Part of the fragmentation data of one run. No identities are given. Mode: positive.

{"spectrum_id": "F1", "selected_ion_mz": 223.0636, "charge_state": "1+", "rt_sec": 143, "msms": [[64.094, 17], [77.075, 14], [91.058, 19], [149.074, 17], [163.936, 17], [207.033, 20], [209.013, 100]]}

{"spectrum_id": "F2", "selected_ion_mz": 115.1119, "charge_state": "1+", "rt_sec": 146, "msms": [[81.001, 6], [90.949, 23], [91.058, 100], [94.109, 4], [95.017, 8], [96.996, 17], [104.118, 4]]}

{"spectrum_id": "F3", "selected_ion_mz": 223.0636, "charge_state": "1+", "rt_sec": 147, "msms": [[70.901, 18], [71.970, 17], [111.864, 18], [203.761, 19], [209.013, 100]]}

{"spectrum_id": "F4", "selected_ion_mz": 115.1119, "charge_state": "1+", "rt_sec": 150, "msms": [[52.948, 5], [81.001, 8], [90.949, 20], [91.058, 100], [92.058, 5], [93.038, 5], [95.017, 9], [96.996, 18], [108.959, 8]]}

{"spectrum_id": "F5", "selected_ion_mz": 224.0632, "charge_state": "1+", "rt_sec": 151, "msms": [[58.378, 13], [60.848, 11], [62.567, 13], [69.562, 12], [76.421, 13], [80.670, 13], [90.720, 13], [117.751, 12], [125.611, 13], [125.765, 13], [141.750, 15], [173.522, 100], [175.416, 13], [209.014, 28]]}

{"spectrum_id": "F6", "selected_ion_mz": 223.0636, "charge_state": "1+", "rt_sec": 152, "msms": [[103.872, 18], [166.876, 16], [184.807, 18], [209.014, 100]]}

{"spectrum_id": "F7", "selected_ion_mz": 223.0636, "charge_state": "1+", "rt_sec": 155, "msms": [[61.079, 21], [76.011, 21], [149.024, 21], [209.014, 100]]}

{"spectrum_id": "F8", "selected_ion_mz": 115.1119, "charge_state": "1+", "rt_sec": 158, "msms": [[81.001, 8], [90.948, 24], [91.058, 100], [92.058, 7], [93.037, 6], [95.017, 8], [96.996, 18], [108.959, 6]]}

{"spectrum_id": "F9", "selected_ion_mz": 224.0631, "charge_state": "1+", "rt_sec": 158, "msms": [[57.054, 29], [58.077, 25], [79.066, 26], [91.058, 39], [157.027, 28], [209.013, 100]]}

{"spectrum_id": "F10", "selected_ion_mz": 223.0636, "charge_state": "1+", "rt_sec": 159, "msms": [[76.926, 15], [77.086, 15], [91.058, 18], [209.013, 100]]}

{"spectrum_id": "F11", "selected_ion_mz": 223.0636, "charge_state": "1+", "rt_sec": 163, "msms": [[55.589, 13], [56.129, 18], [65.991, 14], [73.179, 12], [77.250, 14], [87.372, 14], [110.382, 16], [128.822, 14], [131.203, 14], [137.357, 14], [173.517, 37], [173.526, 100], [209.013, 48]]}

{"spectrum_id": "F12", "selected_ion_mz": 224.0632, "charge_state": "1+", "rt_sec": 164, "msms": [[55.893, 48], [56.027, 47], [71.101, 42], [79.013, 39], [93.942, 43], [209.013, 100], [210.015, 47]]}

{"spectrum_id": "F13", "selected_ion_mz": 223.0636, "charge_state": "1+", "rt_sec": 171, "msms": [[52.903, 75], [81.088, 86], [124.167, 100], [127.061, 81]]}

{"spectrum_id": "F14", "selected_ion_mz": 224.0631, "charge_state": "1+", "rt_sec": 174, "msms": [[50.992, 59], [102.990, 56], [149.025, 58], [209.013, 100]]}

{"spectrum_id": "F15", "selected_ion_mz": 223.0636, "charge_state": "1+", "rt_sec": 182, "msms": [[53.933, 13], [85.931, 14], [91.058, 17], [127.904, 15], [153.896, 15], [186.144, 15], [209.013, 100]]}

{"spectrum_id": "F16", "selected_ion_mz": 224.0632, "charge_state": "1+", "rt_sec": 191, "msms": [[52.779, 6], [53.782, 5], [60.663, 6], [61.428, 6], [74.847, 5], [76.560, 5], [79.497, 7], [96.546, 6], [171.019, 6], [173.524, 100], [184.309, 6], [209.013, 20]]}

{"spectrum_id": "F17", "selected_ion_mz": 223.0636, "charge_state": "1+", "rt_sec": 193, "msms": [[53.806, 23], [56.369, 17], [58.756, 15], [66.235, 20], [70.553, 16], [73.796, 15], [87.374, 17], [92.288, 18], [99.263, 17], [110.743, 19], [116.253, 17], [153.712, 15], [173.524, 100], [209.013, 84]]}

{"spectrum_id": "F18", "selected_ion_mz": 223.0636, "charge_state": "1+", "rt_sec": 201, "msms": [[69.018, 17], [91.058, 22], [142.814, 17], [168.816, 21], [174.890, 16], [209.013, 100]]}

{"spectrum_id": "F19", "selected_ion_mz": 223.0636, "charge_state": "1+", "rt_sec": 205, "msms": [[62.000, 17], [91.058, 25], [178.830, 20], [209.013, 100], [221.210, 19]]}

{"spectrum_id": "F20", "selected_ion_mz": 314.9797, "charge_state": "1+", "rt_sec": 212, "msms": [[66.057, 4], [90.948, 78], [108.958, 57], [113.025, 5], [125.962, 13], [140.964, 9], [147.862, 4], [157.967, 4], [158.974, 100], [176.985, 42], [184.954, 32], [186.058, 5], [202.964, 51]]}

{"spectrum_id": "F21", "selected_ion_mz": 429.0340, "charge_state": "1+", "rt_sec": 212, "msms": [[124.992, 3], [143.003, 10], [155.043, 2], [161.014, 10], [168.982, 14], [177.041, 2], [180.850, 2], [185.971, 2], [186.992, 100], [205.002, 62], [275.213, 3], [349.223, 2], [367.252, 2], [414.093, 2]]}

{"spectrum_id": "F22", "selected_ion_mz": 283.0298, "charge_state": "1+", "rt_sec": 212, "msms": [[85.901, 4], [96.033, 4], [113.003, 4], [114.962, 7], [127.024, 27], [134.098, 21], [145.035, 100], [163.047, 25], [171.015, 5], [189.026, 6], [234.237, 4], [239.042, 13]]}

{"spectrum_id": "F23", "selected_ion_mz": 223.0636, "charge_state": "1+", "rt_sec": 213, "msms": [[50.462, 18], [50.756, 19], [54.741, 16], [59.075, 17], [71.214, 17], [76.699, 21], [77.853, 18], [92.200, 16], [124.532, 19], [173.521, 100], [189.790, 17], [209.013, 63]]}

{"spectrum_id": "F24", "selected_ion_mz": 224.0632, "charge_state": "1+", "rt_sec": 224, "msms": [[53.398, 18], [59.330, 16], [67.341, 15], [80.366, 17], [103.868, 17], [127.778, 15], [144.699, 17], [173.519, 100], [173.528, 57], [209.013, 51], [222.122, 18]]}

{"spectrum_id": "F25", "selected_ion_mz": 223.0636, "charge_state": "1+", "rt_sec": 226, "msms": [[60.789, 25], [60.898, 22], [64.812, 21], [74.973, 23], [97.501, 24], [173.520, 53], [173.527, 35], [209.014, 100]]}

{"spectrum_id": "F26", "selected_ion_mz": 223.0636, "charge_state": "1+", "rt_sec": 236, "msms": [[55.152, 28], [66.750, 25], [80.702, 29], [81.353, 28], [81.864, 26], [85.329, 28], [90.816, 26], [95.503, 25], [100.327, 33], [104.820, 30], [149.025, 39], [173.524, 100], [201.872, 30], [209.013, 49]]}

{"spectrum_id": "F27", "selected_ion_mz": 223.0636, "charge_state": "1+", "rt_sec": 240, "msms": [[60.985, 36], [61.035, 29], [66.946, 27], [82.882, 32], [138.849, 35], [152.028, 35], [209.013, 100]]}

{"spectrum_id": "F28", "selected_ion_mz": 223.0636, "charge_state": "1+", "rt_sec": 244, "msms": [[72.889, 73], [73.956, 55], [90.904, 85], [108.915, 62], [133.905, 66], [190.210, 51], [196.795, 58], [209.013, 100]]}

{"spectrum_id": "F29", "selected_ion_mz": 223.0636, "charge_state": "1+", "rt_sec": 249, "msms": [[57.846, 13], [61.155, 11], [72.401, 11], [73.732, 13], [84.525, 11], [88.938, 11], [118.741, 10], [127.642, 10], [173.525, 100], [191.154, 9], [209.013, 16]]}

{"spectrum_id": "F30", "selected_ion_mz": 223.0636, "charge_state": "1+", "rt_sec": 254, "msms": [[69.087, 45], [133.997, 43], [173.970, 48], [194.110, 55], [209.014, 100]]}

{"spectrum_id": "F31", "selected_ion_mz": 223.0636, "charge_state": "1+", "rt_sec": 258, "msms": [[56.930, 68], [61.915, 88], [85.040, 74], [107.094, 71], [209.013, 100]]}

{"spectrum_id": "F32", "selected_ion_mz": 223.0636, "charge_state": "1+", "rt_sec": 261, "msms": [[72.933, 48], [92.901, 45], [110.912, 49], [133.151, 52], [204.092, 45], [209.013, 100]]}

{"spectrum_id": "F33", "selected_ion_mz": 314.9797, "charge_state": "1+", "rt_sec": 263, "msms": [[90.949, 100], [108.959, 17], [112.969, 12], [130.980, 9], [145.035, 29], [153.001, 23], [156.959, 10], [158.974, 38], [174.969, 10], [176.985, 27], [180.995, 15], [184.953, 18], [202.964, 20], [239.042, 8]]}

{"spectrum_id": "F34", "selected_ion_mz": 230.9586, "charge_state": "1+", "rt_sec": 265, "msms": [[51.005, 6], [71.036, 6], [79.093, 5], [86.994, 26], [90.948, 100], [105.004, 36], [118.943, 40], [136.954, 25], [140.964, 11], [184.050, 7]]}

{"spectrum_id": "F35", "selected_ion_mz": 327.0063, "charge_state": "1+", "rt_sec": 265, "msms": [[99.855, 4], [130.001, 20], [171.001, 100], [196.980, 30]]}

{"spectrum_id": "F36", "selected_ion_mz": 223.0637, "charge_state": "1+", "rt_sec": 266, "msms": [[65.023, 84], [100.071, 83], [112.982, 90], [194.210, 77], [209.013, 100]]}

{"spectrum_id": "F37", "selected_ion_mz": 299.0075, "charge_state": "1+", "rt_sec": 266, "msms": [[130.939, 3], [143.001, 4], [158.997, 13], [161.012, 22], [168.981, 6], [177.007, 3], [179.023, 4], [186.992, 100], [187.995, 3], [201.007, 7], [205.002, 67], [210.008, 4], [219.018, 5]]}

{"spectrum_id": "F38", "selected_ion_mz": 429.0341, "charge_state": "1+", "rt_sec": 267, "msms": [[143.002, 3], [161.012, 3], [168.981, 23], [186.992, 100], [187.995, 3], [205.002, 52]]}

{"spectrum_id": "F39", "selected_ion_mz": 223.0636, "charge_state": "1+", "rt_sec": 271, "msms": [[60.940, 86], [68.092, 79], [105.038, 91], [110.040, 87], [143.129, 100], [191.223, 83], [196.792, 81], [209.013, 92]]}

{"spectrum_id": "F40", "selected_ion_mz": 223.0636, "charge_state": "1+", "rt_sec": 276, "msms": [[56.308, 15], [62.307, 28], [64.195, 15], [64.331, 16], [73.556, 16], [106.221, 15], [110.848, 16], [119.120, 16], [137.680, 17], [141.658, 16], [147.482, 16], [173.522, 100], [209.013, 59]]}

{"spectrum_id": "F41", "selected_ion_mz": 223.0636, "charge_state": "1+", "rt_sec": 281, "msms": [[126.101, 57], [209.013, 100], [213.825, 51], [216.275, 65], [218.146, 50]]}

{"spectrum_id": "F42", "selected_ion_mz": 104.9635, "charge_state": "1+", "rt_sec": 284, "msms": [[52.059, 5], [53.892, 4], [64.921, 5], [90.011, 5], [91.058, 100], [95.017, 6], [95.050, 30], [101.075, 5]]}

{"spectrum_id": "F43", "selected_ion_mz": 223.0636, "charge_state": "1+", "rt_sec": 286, "msms": [[88.963, 56], [134.839, 47], [165.929, 50], [169.181, 45], [180.970, 43], [209.013, 100]]}

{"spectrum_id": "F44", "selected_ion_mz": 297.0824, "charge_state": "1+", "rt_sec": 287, "msms": [[65.934, 16], [93.083, 18], [194.013, 17], [244.872, 18], [267.001, 32], [281.206, 17], [283.033, 100]]}

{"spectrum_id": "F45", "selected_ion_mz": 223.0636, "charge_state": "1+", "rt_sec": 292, "msms": [[51.058, 43], [75.099, 44], [82.075, 42], [90.868, 45], [117.836, 40], [122.061, 100], [123.997, 44], [209.013, 70], [219.130, 48]]}

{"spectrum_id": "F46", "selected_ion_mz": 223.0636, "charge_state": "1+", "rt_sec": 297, "msms": [[63.961, 92], [108.872, 100], [149.024, 95], [213.189, 90]]}

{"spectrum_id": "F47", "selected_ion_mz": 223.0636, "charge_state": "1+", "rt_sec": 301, "msms": [[61.757, 14], [62.372, 14], [64.283, 13], [90.641, 13], [93.803, 15], [114.356, 15], [126.411, 13], [139.085, 14], [149.024, 16], [173.522, 100], [209.013, 18], [217.610, 15]]}

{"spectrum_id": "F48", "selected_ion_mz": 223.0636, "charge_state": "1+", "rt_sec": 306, "msms": [[91.544, 21], [91.786, 24], [92.625, 22], [96.733, 26], [116.010, 21], [159.887, 23], [173.518, 100], [173.527, 54], [208.651, 24]]}

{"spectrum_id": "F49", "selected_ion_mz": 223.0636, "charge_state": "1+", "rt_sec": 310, "msms": [[51.448, 14], [55.176, 13], [70.969, 14], [73.600, 14], [85.426, 16], [87.395, 16], [139.666, 16], [141.244, 13], [169.106, 13], [173.518, 100], [173.528, 75], [195.233, 15]]}

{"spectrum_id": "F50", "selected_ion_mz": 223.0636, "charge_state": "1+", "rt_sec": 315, "msms": [[79.047, 76], [108.978, 71], [111.949, 83], [204.998, 85], [209.014, 100]]}

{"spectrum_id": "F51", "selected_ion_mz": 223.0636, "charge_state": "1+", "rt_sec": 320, "msms": [[57.967, 47], [128.952, 47], [134.854, 41], [200.244, 52], [209.014, 100]]}

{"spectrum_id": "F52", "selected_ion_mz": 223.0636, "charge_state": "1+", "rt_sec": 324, "msms": [[59.650, 9], [63.146, 8], [67.985, 10], [82.254, 8], [117.853, 8], [166.763, 9], [173.524, 100], [212.634, 11]]}

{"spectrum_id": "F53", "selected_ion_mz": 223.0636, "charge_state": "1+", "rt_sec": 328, "msms": [[51.175, 9], [57.700, 11], [65.074, 10], [68.960, 10], [70.816, 13], [74.086, 9], [82.562, 9], [86.330, 11], [146.583, 9], [173.524, 100], [181.461, 12]]}

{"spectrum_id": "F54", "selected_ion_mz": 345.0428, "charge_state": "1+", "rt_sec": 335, "msms": [[65.094, 4], [90.948, 4], [127.993, 7], [141.992, 5], [143.987, 100], [161.999, 24], [173.998, 27], [199.978, 6], [209.799, 4], [217.988, 30], [217.999, 5], [226.029, 27], [235.999, 7], [272.036, 7]]}

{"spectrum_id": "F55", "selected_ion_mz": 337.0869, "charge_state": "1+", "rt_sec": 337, "msms": [[173.020, 3], [191.029, 100], [192.033, 3], [209.027, 14], [227.040, 4], [291.316, 2]]}

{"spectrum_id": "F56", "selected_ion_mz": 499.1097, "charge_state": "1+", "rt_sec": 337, "msms": [[206.994, 17], [225.005, 100], [243.016, 52], [335.042, 23], [353.057, 16], [371.050, 19], [389.065, 5]]}

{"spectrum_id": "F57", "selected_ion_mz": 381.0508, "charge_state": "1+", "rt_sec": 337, "msms": [[165.949, 3], [191.030, 25], [213.011, 100], [253.006, 11]]}

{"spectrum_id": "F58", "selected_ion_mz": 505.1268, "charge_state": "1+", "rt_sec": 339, "msms": [[91.061, 3], [129.105, 2], [135.151, 2], [138.180, 3], [145.102, 2], [154.048, 2], [213.011, 100], [231.011, 13], [249.020, 17], [377.070, 3], [425.128, 3], [427.229, 3], [456.102, 3]]}

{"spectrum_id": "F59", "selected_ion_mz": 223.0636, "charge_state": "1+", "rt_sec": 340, "msms": [[60.932, 74], [61.005, 77], [151.901, 76], [209.013, 100]]}

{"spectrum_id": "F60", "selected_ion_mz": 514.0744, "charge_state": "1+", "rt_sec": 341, "msms": [[60.967, 10], [63.011, 9], [70.056, 9], [80.088, 10], [165.093, 10], [169.803, 10], [209.770, 10], [228.806, 10], [258.983, 13], [260.149, 11], [369.020, 47], [387.029, 100], [405.042, 12]]}

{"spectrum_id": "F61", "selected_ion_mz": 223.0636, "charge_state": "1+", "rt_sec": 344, "msms": [[53.440, 9], [68.083, 9], [71.555, 8], [73.751, 7], [75.444, 8], [86.133, 9], [88.788, 10], [105.441, 8], [173.522, 100], [192.217, 9], [209.013, 13]]}

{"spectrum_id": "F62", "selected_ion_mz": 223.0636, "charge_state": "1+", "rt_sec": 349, "msms": [[52.271, 12], [84.644, 13], [89.316, 12], [106.583, 13], [107.840, 13], [135.663, 14], [173.518, 89], [173.527, 100], [191.438, 13], [209.013, 22], [213.931, 13]]}

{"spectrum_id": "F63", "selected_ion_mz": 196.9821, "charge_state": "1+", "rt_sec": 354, "msms": [[61.942, 4], [90.948, 5], [91.956, 17], [109.029, 26], [119.951, 7], [121.971, 4], [137.024, 100], [144.909, 4], [144.963, 4], [155.035, 8], [157.183, 4], [182.965, 4]]}

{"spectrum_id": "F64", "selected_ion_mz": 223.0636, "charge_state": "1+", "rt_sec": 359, "msms": [[77.952, 92], [144.994, 100], [151.012, 84], [190.231, 96]]}

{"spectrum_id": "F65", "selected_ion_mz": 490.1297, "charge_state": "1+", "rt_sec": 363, "msms": [[219.000, 8], [240.088, 3], [244.032, 9], [256.082, 34], [257.087, 8], [271.105, 51], [272.025, 28], [272.109, 22], [273.032, 35], [274.040, 44], [290.035, 45], [291.043, 100], [308.046, 85], [309.050, 5]]}

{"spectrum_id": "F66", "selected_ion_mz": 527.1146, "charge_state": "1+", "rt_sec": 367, "msms": [[60.955, 18], [241.096, 24], [273.033, 25], [291.045, 100], [309.010, 35], [397.936, 17]]}

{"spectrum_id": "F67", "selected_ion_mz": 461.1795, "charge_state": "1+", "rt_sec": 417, "msms": [[240.088, 3], [402.143, 100], [403.147, 12], [461.181, 13]]}

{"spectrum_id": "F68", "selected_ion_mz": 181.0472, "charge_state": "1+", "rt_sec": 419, "msms": [[84.960, 100], [90.949, 3], [102.971, 13], [149.025, 3], [167.057, 2]]}

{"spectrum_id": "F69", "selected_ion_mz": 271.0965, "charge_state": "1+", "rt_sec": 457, "msms": [[74.884, 3], [210.082, 6], [228.091, 60], [238.112, 5], [239.109, 3], [246.103, 16], [253.088, 17], [256.122, 25], [257.119, 38], [271.097, 100]]}

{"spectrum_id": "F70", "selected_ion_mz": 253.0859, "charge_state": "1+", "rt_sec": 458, "msms": [[58.914, 4], [67.899, 4], [73.905, 3], [210.082, 19], [228.091, 100], [235.077, 8], [246.102, 24], [253.086, 32]]}

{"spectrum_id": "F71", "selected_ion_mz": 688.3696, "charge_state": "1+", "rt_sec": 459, "msms": [[237.121, 36], [238.125, 8], [259.103, 100], [260.107, 23], [473.223, 5], [474.225, 5]]}

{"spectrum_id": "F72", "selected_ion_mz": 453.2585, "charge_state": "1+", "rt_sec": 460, "msms": [[237.121, 100], [238.125, 99], [239.127, 16]]}

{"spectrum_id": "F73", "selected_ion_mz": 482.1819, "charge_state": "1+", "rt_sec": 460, "msms": [[269.061, 13], [286.076, 4], [287.069, 86], [310.062, 9], [353.092, 8], [365.119, 4], [367.108, 28], [381.125, 13], [395.140, 12], [423.169, 100], [424.174, 12], [449.153, 6], [467.164, 12], [482.185, 23]]}

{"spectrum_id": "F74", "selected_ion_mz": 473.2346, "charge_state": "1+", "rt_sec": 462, "msms": [[173.180, 2], [219.112, 2], [237.121, 22], [259.103, 100], [263.741, 2], [279.894, 2], [321.074, 3], [375.867, 2]]}

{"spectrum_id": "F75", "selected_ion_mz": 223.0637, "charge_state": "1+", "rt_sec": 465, "msms": [[62.828, 5], [66.408, 6], [70.435, 5], [84.239, 5], [109.031, 5], [120.439, 5], [173.521, 100], [190.826, 6]]}

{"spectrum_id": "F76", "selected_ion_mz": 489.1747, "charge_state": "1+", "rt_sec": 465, "msms": [[62.999, 6], [101.999, 7], [120.937, 6], [271.072, 7], [393.150, 6], [394.967, 7], [430.138, 100], [431.144, 9], [489.178, 25]]}

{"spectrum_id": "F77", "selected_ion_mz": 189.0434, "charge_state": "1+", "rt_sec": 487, "msms": [[57.063, 6], [65.905, 5], [75.946, 6], [84.961, 100]]}

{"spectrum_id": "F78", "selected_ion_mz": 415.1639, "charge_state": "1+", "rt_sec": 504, "msms": [[209.049, 5], [227.059, 43], [245.070, 100], [246.073, 4], [259.086, 6], [263.080, 30]]}

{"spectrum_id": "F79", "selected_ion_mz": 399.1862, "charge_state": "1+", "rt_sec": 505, "msms": [[211.082, 20], [229.092, 100], [230.097, 8], [243.110, 7], [247.103, 63], [248.106, 3], [381.176, 38], [382.181, 2], [399.191, 3]]}

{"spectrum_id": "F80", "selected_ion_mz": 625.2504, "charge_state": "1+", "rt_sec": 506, "msms": [[211.094, 25], [249.041, 83], [250.046, 2], [267.052, 100], [281.067, 7], [437.141, 26], [455.145, 24], [549.840, 2]]}

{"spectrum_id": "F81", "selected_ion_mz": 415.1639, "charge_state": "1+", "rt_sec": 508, "msms": [[209.050, 3], [227.059, 39], [245.070, 100], [246.075, 3], [259.087, 2], [263.081, 30], [363.149, 2]]}

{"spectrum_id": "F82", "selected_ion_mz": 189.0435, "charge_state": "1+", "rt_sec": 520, "msms": [[58.982, 5], [59.083, 6], [84.960, 100], [135.052, 5]]}

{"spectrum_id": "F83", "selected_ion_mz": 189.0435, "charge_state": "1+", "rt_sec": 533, "msms": [[57.988, 6], [77.965, 6], [84.960, 100], [92.951, 7], [102.971, 8], [128.892, 6], [144.924, 7]]}

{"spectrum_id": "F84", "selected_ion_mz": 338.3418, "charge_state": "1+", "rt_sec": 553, "msms": [[55.017, 3], [95.086, 5], [97.102, 8], [97.890, 4], [166.958, 4], [172.937, 4], [190.787, 4], [253.113, 4], [261.082, 6], [279.091, 100], [293.107, 6], [297.101, 40]]}

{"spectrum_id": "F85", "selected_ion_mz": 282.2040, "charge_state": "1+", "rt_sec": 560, "msms": [[53.966, 4], [97.886, 4], [114.962, 5], [134.098, 31], [167.997, 5], [171.972, 4], [211.137, 6], [221.064, 5], [250.178, 100], [251.184, 7], [270.267, 4]]}

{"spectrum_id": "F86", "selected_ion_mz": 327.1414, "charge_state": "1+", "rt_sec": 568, "msms": [[50.158, 5], [51.024, 5], [51.195, 5], [52.830, 5], [53.402, 5], [55.592, 5], [55.639, 5], [60.191, 4], [68.797, 5], [75.024, 5], [98.984, 100], [118.323, 5], [173.518, 25], [173.527, 34]]}

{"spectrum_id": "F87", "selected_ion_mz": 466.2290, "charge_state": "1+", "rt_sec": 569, "msms": [[160.059, 3], [160.807, 3], [189.119, 3], [278.151, 3], [382.761, 3], [398.242, 100], [399.248, 11]]}

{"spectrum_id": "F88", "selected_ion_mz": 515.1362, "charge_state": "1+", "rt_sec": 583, "msms": [[90.977, 20], [119.086, 66], [163.035, 16], [200.986, 28], [207.010, 100], [225.022, 31], [249.023, 30], [251.039, 32], [263.038, 16], [275.038, 25], [277.148, 18], [297.734, 17], [305.048, 15], [456.553, 16]]}

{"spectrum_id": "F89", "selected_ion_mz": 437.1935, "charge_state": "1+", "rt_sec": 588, "msms": [[87.965, 1], [90.977, 3], [110.862, 1], [224.269, 1], [303.121, 11], [416.960, 1], [437.197, 100]]}

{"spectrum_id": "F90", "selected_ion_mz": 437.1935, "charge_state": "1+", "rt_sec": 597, "msms": [[52.979, 3], [90.977, 3], [103.948, 3], [116.099, 3], [136.095, 3], [153.862, 3], [171.877, 3], [303.121, 20], [429.802, 3], [437.198, 100]]}

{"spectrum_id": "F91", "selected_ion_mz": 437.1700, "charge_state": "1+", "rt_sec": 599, "msms": [[90.977, 10], [140.002, 4], [140.881, 4], [168.946, 4], [192.903, 5], [202.805, 4], [303.123, 19], [399.363, 5], [437.173, 100]]}

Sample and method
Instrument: Thermo Fusion
Material: metabolite standards
Run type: standard
Study: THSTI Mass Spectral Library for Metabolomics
